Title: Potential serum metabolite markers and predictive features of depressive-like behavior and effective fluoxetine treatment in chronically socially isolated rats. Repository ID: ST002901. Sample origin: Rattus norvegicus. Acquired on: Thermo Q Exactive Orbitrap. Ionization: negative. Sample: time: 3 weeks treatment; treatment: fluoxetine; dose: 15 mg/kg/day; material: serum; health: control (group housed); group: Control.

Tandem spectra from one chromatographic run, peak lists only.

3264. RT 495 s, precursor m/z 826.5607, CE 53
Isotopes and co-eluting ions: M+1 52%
{"peak_list": [[59.0137, 5], [78.9594, 100], [91.9759, 20], [225.2031, 5], [255.2336, 28], [256.2354, 13], [261.2445, 5], [298.7051, 4], [707.9420, 4], [754.2361, 5], [767.5430, 43], [768.4929, 5]]}

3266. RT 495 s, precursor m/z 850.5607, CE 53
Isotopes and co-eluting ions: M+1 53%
{"peak_list": [[59.0138, 6], [66.9192, 4], [78.9594, 100], [91.9725, 15], [109.9011, 4], [179.7788, 5], [255.2331, 21], [279.2331, 11], [375.3973, 6], [499.1480, 4], [790.5394, 62], [850.5626, 98]]}

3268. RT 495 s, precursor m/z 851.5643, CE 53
{"peak_list": [[78.9594, 62], [89.9068, 7], [91.9719, 16], [91.9777, 15], [171.8154, 8], [255.2337, 9], [285.9371, 8], [302.2558, 7], [690.5325, 8], [791.5410, 61], [851.5655, 100]]}

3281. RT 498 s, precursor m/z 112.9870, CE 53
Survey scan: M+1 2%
{"peak_list": [[52.0933, 26], [60.6138, 27], [67.9998, 32], [68.9957, 100], [70.7994, 30], [74.6785, 28], [76.0574, 30], [96.2446, 34]]}

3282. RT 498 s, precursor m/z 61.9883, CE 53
{"peak_list": [[57.9655, 1], [61.9883, 100]]}

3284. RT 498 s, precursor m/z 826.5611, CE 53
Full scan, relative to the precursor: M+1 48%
{"peak_list": [[78.9593, 100], [91.9735, 4], [92.0679, 4], [168.0440, 5], [255.2350, 5], [256.2347, 4], [279.2333, 33], [281.2483, 22], [312.0017, 4], [768.5555, 44]]}

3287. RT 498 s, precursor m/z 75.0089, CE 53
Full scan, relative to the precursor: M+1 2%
{"peak_list": [[50.9084, 9], [58.9328, 11], [75.0089, 100]]}

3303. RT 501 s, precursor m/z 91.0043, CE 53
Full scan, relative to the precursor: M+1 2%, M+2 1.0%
{"peak_list": [[57.8623, 84], [70.5283, 100], [83.3796, 99], [85.0412, 100]]}

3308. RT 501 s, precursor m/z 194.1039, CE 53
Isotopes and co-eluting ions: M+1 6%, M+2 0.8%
{"peak_list": [[51.7427, 51], [54.4424, 55], [70.6504, 60], [71.2231, 62], [91.1355, 69], [91.9755, 100], [101.3332, 68], [128.9171, 66], [141.7859, 68], [162.0925, 66]]}

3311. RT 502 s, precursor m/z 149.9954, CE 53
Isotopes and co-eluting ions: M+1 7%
{"peak_list": [[69.4689, 23], [76.3552, 22], [91.9705, 49], [91.9761, 100], [112.2203, 26], [149.9967, 32]]}

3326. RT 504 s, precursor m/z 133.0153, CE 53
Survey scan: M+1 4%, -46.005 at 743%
{"peak_list": [[71.0140, 57], [91.9739, 100], [115.0048, 49], [133.0163, 31]]}

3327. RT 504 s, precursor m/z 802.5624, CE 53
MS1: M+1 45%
{"peak_list": [[60.0666, 3], [78.9593, 100], [151.1369, 3], [168.0440, 8], [255.2337, 43], [256.2360, 8], [279.2329, 13], [280.2365, 16], [281.2486, 69], [744.5544, 56]]}

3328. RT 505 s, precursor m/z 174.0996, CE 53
{"peak_list": [[61.4779, 4], [69.5657, 4], [75.0130, 45], [77.6678, 4], [84.4394, 5], [87.4305, 4], [119.4644, 4], [124.3979, 6], [142.6951, 6], [156.0766, 100], [174.0999, 68]]}

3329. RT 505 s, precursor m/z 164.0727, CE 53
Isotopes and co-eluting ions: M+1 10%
{"peak_list": [[72.0092, 32], [91.9735, 31], [92.1247, 8], [148.0498, 100]]}

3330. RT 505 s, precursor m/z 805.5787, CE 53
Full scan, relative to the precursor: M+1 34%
{"peak_list": [[71.9022, 7], [78.9593, 97], [145.1046, 8], [243.8921, 8], [255.2327, 25], [256.2375, 13], [268.6997, 8], [281.2483, 48], [282.2532, 18], [284.3448, 8], [549.0337, 10], [571.3113, 8], [745.5569, 59], [805.5823, 100]]}

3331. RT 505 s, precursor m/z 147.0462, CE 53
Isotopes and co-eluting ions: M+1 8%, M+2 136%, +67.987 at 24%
{"peak_list": [[59.0135, 63], [61.4379, 67], [66.7586, 62], [76.8109, 67], [91.9737, 100], [99.5595, 62], [147.0463, 98]]}

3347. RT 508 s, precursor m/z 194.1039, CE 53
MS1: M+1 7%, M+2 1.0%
{"peak_list": [[52.9740, 25], [53.2676, 30], [62.4856, 31], [68.4389, 29], [69.8793, 29], [79.7211, 31], [91.9769, 100], [169.3040, 31]]}

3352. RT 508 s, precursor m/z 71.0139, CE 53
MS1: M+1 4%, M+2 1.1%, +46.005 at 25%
{"peak_list": [[51.7190, 19], [71.0139, 100]]}

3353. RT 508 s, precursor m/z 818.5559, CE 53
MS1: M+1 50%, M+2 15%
{"peak_list": [[61.9882, 27], [78.9594, 100], [180.2069, 9], [187.2121, 9], [255.2331, 26], [256.2350, 11], [277.2158, 15], [278.2206, 12], [295.2279, 14], [296.2329, 15], [759.5381, 51]]}

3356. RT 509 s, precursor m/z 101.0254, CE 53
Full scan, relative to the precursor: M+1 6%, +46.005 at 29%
{"peak_list": [[55.0186, 100], [59.1037, 84], [71.4469, 93], [71.5003, 86], [82.7858, 85], [85.4037, 98], [91.0066, 86]]}

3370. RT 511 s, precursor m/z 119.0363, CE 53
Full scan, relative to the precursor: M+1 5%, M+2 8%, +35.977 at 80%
{"peak_list": [[59.0138, 50], [72.9933, 57], [75.0091, 25], [91.9737, 18], [119.0363, 100]]}

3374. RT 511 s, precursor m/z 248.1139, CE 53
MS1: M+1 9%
{"peak_list": [[118.8033, 67], [209.9587, 93], [219.2944, 100]]}

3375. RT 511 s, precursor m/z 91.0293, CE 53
{"peak_list": [[55.5774, 30], [66.0354, 28], [85.8459, 31], [91.0294, 100]]}

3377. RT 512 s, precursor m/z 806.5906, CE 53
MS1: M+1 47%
{"peak_list": [[65.0579, 27], [78.9594, 100], [91.9722, 55], [91.9781, 63], [150.1264, 34], [163.8368, 27], [172.0725, 31], [255.2337, 81], [283.2630, 43], [746.5643, 46], [749.1748, 32], [783.5507, 35], [806.5821, 99]]}

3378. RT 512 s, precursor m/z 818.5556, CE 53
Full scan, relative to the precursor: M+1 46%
{"peak_list": [[78.9594, 100], [91.9710, 28], [91.9772, 52], [130.0015, 18], [236.1081, 18], [255.2327, 20], [298.8429, 18], [383.1587, 18], [474.2994, 21], [521.5233, 19], [535.0897, 19], [645.6151, 21], [677.5624, 19], [760.5536, 31]]}

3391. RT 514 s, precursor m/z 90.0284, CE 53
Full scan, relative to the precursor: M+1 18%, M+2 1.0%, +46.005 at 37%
{"peak_list": [[56.4581, 3], [70.7914, 4], [72.3713, 4], [75.0341, 4], [76.6459, 4], [87.5322, 4], [90.0285, 100]]}

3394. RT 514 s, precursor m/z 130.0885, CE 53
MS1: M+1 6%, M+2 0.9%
{"peak_list": [[91.0290, 3], [91.9768, 4], [103.0618, 3], [127.0217, 3], [130.0886, 100]]}

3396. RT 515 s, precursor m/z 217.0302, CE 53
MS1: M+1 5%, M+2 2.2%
{"peak_list": [[71.0637, 53], [124.0517, 63], [127.9316, 57], [131.0388, 96], [154.0546, 100], [155.0619, 76]]}

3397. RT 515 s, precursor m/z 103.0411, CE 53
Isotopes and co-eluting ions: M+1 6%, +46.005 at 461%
{"peak_list": [[57.0343, 71], [59.0136, 82], [73.0297, 37], [86.0074, 22], [103.0412, 100]]}

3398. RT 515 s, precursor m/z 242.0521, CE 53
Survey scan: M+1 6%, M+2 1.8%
{"peak_list": [[61.9883, 100], [79.9966, 16], [85.0022, 15], [206.1771, 18]]}

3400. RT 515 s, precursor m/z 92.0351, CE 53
{"peak_list": [[56.6112, 9], [81.0430, 10], [86.3789, 11], [92.0354, 100]]}

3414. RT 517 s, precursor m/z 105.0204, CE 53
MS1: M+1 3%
{"peak_list": [[59.0136, 19], [72.9932, 43], [75.0090, 26], [96.9785, 3], [105.0206, 100]]}

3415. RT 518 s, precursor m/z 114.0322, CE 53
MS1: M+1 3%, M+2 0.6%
{"peak_list": [[59.0250, 11], [71.0252, 25], [97.0054, 1], [114.0322, 100]]}

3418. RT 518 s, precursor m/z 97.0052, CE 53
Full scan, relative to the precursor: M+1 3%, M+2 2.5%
{"peak_list": [[73.0327, 1], [79.9578, 1], [97.0053, 100]]}

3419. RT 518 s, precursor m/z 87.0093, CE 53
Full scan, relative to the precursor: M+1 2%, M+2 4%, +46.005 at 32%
{"peak_list": [[51.4310, 27], [65.8380, 36], [74.5809, 32], [87.0094, 100]]}

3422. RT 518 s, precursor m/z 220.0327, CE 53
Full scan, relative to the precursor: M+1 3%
{"peak_list": [[50.8965, 39], [61.9883, 100], [65.9277, 47], [69.9608, 55], [88.0265, 55], [149.1726, 56]]}

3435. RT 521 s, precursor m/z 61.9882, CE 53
{"peak_list": [[61.9883, 100]]}

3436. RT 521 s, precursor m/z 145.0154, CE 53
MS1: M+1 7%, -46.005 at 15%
{"peak_list": [[52.0039, 66], [91.9726, 100], [96.8618, 76], [113.8385, 87]]}

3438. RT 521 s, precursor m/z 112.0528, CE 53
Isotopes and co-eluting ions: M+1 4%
{"peak_list": [[65.9426, 2], [91.9730, 2], [110.0381, 2], [112.0531, 100]]}

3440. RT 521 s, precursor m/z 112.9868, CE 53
{"peak_list": [[57.0347, 14], [68.9959, 100], [85.0300, 51], [88.0993, 12], [112.9869, 15]]}

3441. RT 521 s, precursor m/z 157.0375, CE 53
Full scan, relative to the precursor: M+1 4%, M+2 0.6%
{"peak_list": [[59.8899, 47], [60.9543, 40], [64.0455, 44], [99.0095, 100]]}

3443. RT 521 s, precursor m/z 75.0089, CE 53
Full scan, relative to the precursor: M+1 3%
{"peak_list": [[54.2291, 8], [75.0089, 100]]}

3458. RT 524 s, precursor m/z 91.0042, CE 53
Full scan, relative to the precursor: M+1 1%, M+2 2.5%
{"peak_list": [[61.4708, 87], [68.7230, 90], [71.0481, 99], [80.8860, 100]]}

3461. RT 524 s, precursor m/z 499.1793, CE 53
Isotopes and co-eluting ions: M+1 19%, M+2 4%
{"peak_list": [[91.9769, 49], [93.8627, 16], [104.9035, 20], [142.9071, 16], [272.0891, 100], [288.1016, 16], [358.1078, 19], [427.6689, 19], [452.3397, 18]]}

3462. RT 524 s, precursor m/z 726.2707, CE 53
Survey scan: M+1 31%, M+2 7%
{"peak_list": [[70.8937, 52], [203.9172, 71], [272.0894, 100], [387.4113, 61], [402.1153, 71], [619.0881, 73]]}

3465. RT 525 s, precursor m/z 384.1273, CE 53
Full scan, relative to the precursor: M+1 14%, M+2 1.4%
{"peak_list": [[59.9409, 73], [63.0801, 69], [75.0018, 82], [91.9771, 86], [169.1537, 81], [248.7488, 100], [365.7492, 85]]}

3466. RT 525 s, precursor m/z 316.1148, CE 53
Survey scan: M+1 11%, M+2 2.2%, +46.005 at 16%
{"peak_list": [[87.0711, 51], [91.9733, 100], [92.0695, 57], [285.7110, 73]]}

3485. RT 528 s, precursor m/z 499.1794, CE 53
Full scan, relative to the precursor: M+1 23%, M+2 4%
{"peak_list": [[91.9725, 100], [158.1740, 30], [391.0513, 36], [479.7517, 32]]}

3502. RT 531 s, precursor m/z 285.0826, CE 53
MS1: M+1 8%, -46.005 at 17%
{"peak_list": [[70.0425, 86], [80.8882, 100], [86.0505, 98], [193.2228, 97]]}

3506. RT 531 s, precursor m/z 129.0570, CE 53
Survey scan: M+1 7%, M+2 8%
{"peak_list": [[54.4240, 68], [73.8826, 72], [78.9682, 78], [112.5677, 100], [112.9567, 78], [118.5606, 74]]}

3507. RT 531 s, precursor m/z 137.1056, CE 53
{"peak_list": [[77.0138, 16], [93.0353, 100], [97.9079, 19], [123.0774, 22], [137.1057, 99]]}

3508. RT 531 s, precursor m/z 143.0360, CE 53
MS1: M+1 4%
{"peak_list": [[60.9288, 22], [91.9762, 100], [91.9926, 22], [140.8380, 25]]}

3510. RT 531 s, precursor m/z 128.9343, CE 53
{"peak_list": [[77.9258, 89], [84.8799, 96], [116.9862, 100]]}

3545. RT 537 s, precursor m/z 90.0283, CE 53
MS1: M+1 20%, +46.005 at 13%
{"peak_list": [[52.9576, 4], [54.8439, 4], [56.6676, 4], [57.1055, 4], [69.9810, 5], [77.7032, 5], [79.2563, 5], [86.1680, 5], [90.0285, 100]]}

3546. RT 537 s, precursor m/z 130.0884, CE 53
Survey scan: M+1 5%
{"peak_list": [[56.9974, 16], [83.8790, 18], [90.0436, 17], [91.9753, 45], [127.9041, 20], [130.0886, 100]]}

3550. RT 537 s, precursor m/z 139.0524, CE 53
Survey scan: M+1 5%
{"peak_list": [[80.0383, 75], [95.0624, 100], [121.0420, 37], [139.0525, 51]]}

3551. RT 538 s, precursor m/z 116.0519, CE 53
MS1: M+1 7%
{"peak_list": [[53.6268, 2], [56.3495, 2], [60.0723, 2], [61.3796, 2], [91.9744, 6], [92.6378, 2], [98.2416, 2], [111.1819, 2], [116.0520, 100]]}

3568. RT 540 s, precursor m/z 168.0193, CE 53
{"peak_list": [[61.9473, 23], [69.0093, 31], [70.0127, 32], [81.8699, 22], [124.0166, 46], [125.0200, 100]]}

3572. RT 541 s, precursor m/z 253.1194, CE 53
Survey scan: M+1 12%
{"peak_list": [[66.0349, 50], [94.0308, 100], [124.0417, 39], [150.9476, 3], [253.1195, 44]]}

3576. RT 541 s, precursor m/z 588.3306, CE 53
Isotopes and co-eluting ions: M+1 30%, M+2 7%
{"peak_list": [[56.9803, 2], [59.0137, 6], [76.1027, 3], [78.9594, 75], [91.9761, 9], [164.8483, 3], [168.0442, 4], [303.2315, 5], [304.2360, 9], [453.2480, 4], [528.3097, 5], [529.3128, 100]]}

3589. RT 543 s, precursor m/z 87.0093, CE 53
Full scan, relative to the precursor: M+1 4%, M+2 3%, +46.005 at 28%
{"peak_list": [[52.6475, 27], [54.6231, 26], [61.5010, 27], [70.2017, 35], [74.6377, 31], [87.0094, 100]]}

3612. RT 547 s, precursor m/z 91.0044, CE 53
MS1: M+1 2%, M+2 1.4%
{"peak_list": [[52.0775, 91], [57.7044, 100], [74.6645, 97], [88.5396, 98]]}

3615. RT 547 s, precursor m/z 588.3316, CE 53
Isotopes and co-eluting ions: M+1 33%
{"peak_list": [[59.0137, 5], [78.9594, 100], [80.9638, 7], [91.9722, 4], [91.9777, 3], [152.9978, 2], [168.0445, 4], [224.0691, 5], [305.2486, 15], [407.9741, 2], [529.3136, 3], [530.3199, 58]]}

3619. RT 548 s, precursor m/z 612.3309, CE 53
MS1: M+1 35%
{"peak_list": [[78.9594, 100], [89.8886, 6], [91.9728, 18], [91.9781, 8], [332.7914, 7], [410.9043, 7], [554.3275, 44]]}

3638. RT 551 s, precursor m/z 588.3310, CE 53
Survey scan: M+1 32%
{"peak_list": [[78.9594, 100], [91.9741, 18], [249.1234, 7], [305.2479, 15], [368.0948, 7], [530.3218, 68]]}

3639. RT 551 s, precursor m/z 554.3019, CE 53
{"peak_list": [[78.9594, 100], [91.9761, 3], [152.9973, 7], [168.0444, 6], [224.0698, 5], [269.2487, 75], [279.2327, 29], [494.3253, 45], [504.3099, 30]]}

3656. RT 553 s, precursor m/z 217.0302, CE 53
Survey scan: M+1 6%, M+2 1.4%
{"peak_list": [[55.0747, 30], [61.2716, 26], [87.4840, 40], [91.9754, 100], [112.5512, 31], [146.5109, 33], [148.4797, 34], [185.3962, 33]]}

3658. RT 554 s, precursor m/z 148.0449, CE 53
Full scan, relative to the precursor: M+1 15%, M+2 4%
{"peak_list": [[54.1643, 55], [57.3930, 60], [91.9722, 100], [91.9771, 94], [100.4855, 59], [127.4734, 62], [141.2007, 86], [141.5738, 58]]}

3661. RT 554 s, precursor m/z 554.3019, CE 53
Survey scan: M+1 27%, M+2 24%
{"peak_list": [[78.9593, 100], [91.9740, 6], [131.1566, 3], [152.9970, 4], [169.8067, 3], [269.2477, 8], [270.2527, 10], [271.1789, 3], [279.2329, 18], [280.2365, 43], [449.4761, 4], [495.3288, 9], [505.3121, 51]]}

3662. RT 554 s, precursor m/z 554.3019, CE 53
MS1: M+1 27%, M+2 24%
{"peak_list": [[78.9594, 100], [91.9750, 4], [152.9970, 3], [168.0440, 4], [224.0710, 5], [279.2331, 41], [280.2374, 2], [281.2486, 33], [504.3098, 30], [506.3231, 26]]}

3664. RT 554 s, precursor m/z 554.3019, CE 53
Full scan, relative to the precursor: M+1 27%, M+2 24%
{"peak_list": [[78.9593, 100], [91.9734, 4], [152.9975, 4], [168.0440, 4], [189.2074, 2], [224.0697, 5], [279.2332, 37], [281.2489, 31], [504.3099, 32], [506.3226, 24]]}

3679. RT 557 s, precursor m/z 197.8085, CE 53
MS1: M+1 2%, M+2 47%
{"peak_list": [[160.8433, 39], [162.8403, 100], [197.8089, 41]]}

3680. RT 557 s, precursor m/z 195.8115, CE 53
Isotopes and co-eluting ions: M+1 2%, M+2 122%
{"peak_list": [[158.8476, 3], [160.8432, 100], [195.8116, 33]]}

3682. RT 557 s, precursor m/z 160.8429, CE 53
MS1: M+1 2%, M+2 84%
{"peak_list": [[73.0296, 1], [152.6344, 1], [160.8432, 100]]}

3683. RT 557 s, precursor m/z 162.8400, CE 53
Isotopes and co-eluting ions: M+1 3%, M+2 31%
{"peak_list": [[55.0766, 1], [77.0854, 1], [91.9747, 1], [112.0926, 1], [154.8452, 1], [162.8402, 100]]}

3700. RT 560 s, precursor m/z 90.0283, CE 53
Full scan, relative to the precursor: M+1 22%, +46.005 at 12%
{"peak_list": [[57.7721, 4], [90.0284, 100]]}

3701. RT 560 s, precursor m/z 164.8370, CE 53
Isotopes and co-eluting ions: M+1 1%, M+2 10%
{"peak_list": [[50.1495, 1], [56.8167, 1], [59.6120, 1], [71.8238, 1], [90.8428, 2], [91.9749, 4], [94.0663, 1], [164.8371, 100]]}

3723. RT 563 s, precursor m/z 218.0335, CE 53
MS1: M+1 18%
{"peak_list": [[60.7106, 61], [80.3510, 54], [89.4055, 60], [91.9730, 72], [128.5581, 64], [151.7509, 65], [160.6287, 74], [170.6561, 66], [181.0727, 100]]}

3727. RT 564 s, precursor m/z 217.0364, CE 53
{"peak_list": [[53.3000, 78], [59.0136, 96], [117.3315, 100], [163.0614, 81]]}

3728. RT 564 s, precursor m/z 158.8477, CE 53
{"peak_list": [[57.1300, 5], [62.5221, 5], [62.6209, 6], [69.9725, 5], [70.5663, 5], [101.7709, 6], [108.3087, 6], [135.1974, 6], [136.5342, 6], [147.3699, 7], [158.8479, 100]]}

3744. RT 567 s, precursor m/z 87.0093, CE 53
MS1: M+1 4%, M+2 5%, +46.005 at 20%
{"peak_list": [[54.5023, 31], [74.6958, 31], [74.8299, 29], [82.8917, 30], [87.0096, 100]]}

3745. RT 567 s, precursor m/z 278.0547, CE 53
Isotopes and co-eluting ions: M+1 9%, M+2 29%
{"peak_list": [[51.0465, 57], [91.9729, 100], [206.0837, 73], [217.1715, 74]]}

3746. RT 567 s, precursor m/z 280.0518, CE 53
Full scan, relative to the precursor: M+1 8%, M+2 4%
{"peak_list": [[51.9828, 40], [52.0279, 39], [76.0039, 36], [91.9743, 100], [154.8845, 42], [192.0274, 51]]}

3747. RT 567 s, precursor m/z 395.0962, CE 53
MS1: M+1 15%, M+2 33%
{"peak_list": [[53.0806, 6], [91.9721, 13], [91.9771, 13], [142.1311, 6], [215.0333, 100], [251.8521, 7]]}

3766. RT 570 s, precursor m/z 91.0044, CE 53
{"peak_list": [[50.5851, 71], [56.9628, 84], [61.3118, 100], [62.7413, 82]]}

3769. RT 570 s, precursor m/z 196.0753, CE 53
{"peak_list": [[59.0137, 13], [70.9462, 3], [146.0835, 15], [157.8564, 2], [158.8473, 2], [160.8433, 100]]}

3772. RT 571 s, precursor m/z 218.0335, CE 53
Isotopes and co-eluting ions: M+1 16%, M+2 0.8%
{"peak_list": [[75.0447, 66], [142.9151, 88], [157.0785, 100], [181.7797, 75]]}

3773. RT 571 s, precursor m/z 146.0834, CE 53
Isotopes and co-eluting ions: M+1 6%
{"peak_list": [[59.0137, 100], [76.2690, 2], [85.7378, 2], [102.2637, 2], [146.0838, 15]]}

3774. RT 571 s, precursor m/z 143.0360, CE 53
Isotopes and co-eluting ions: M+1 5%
{"peak_list": [[71.0140, 100], [85.0300, 51], [103.0816, 47], [143.0358, 59]]}

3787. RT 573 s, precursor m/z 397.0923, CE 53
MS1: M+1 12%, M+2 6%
{"peak_list": [[73.9489, 5], [200.1927, 5], [217.0305, 100], [292.8340, 6]]}

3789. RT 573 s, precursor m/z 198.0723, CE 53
{"peak_list": [[59.0136, 10], [88.9379, 2], [139.0860, 2], [142.9219, 2], [146.0834, 13], [154.8720, 2], [160.8433, 34], [162.8403, 100]]}
